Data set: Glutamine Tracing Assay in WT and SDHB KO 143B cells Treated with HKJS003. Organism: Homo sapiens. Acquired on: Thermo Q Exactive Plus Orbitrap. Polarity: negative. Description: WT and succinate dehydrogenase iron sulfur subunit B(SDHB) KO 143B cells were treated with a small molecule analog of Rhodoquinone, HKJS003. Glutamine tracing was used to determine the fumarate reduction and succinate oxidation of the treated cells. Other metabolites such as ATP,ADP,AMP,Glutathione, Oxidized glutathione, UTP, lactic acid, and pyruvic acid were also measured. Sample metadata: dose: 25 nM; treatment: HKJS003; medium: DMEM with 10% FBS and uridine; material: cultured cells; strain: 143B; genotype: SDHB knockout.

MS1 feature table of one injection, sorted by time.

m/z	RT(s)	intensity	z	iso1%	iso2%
305.045	442	3.4e5	-	-	-
102.055	442	2.1e5	-	-	-
143.034	442	1.6e5	-	-	-
253.121	442	1.1e5	-	-	-
168.835	442	6.3e4	-	-	-
308.055	442	6.3e4	-	-	-
127.075	442	5.3e4	-	-	-
383.115	442	6.7e4	-	-	-
378.098	443	3.1e5	1	15	-
144.029	443	1.4e5	-	-	-
117.055	443	1.0e5	-	-	-
170.832	443	1.0e5	-	-	-
191.019	443	8.7e4	-	-	-
125.023	443	8.1e4	-	-	-
364.954	443	6.5e4	-	-	-
171.077	443	5.9e4	-	-	-
124.039	443	5.5e4	-	-	-
470.083	443	5.3e4	-	-	-
471.079	443	1.1e5	1	22	-
303.002	445	3.9e5	1	12	35
318.010	445	2.4e5	-	-	-
136.891	445	2.1e5	-	-	-
211.001	445	1.7e5	-	-	-
360.011	445	1.6e5	-	-	-
362.957	445	9.9e4	-	-	-
369.121	445	8.4e4	-	-	-
254.882	445	6.5e4	-	-	-
284.115	445	1.1e5	-	-	-
328.169	445	1.0e5	1	15	40
438.985	445	8.3e4	1	22	-
209.934	446	3.8e5	-	-	-
78.958	446	2.1e5	-	-	-
200.806	446	1.4e5	-	-	-
169.051	446	1.3e5	-	-	-
162.030	446	1.2e5	-	-	-
212.928	446	1.1e5	-	-	-
185.046	446	9.8e4	-	-	-
141.030	446	9.4e4	-	-	-
203.057	446	9.4e4	-	-	-
159.030	446	8.7e4	-	-	-
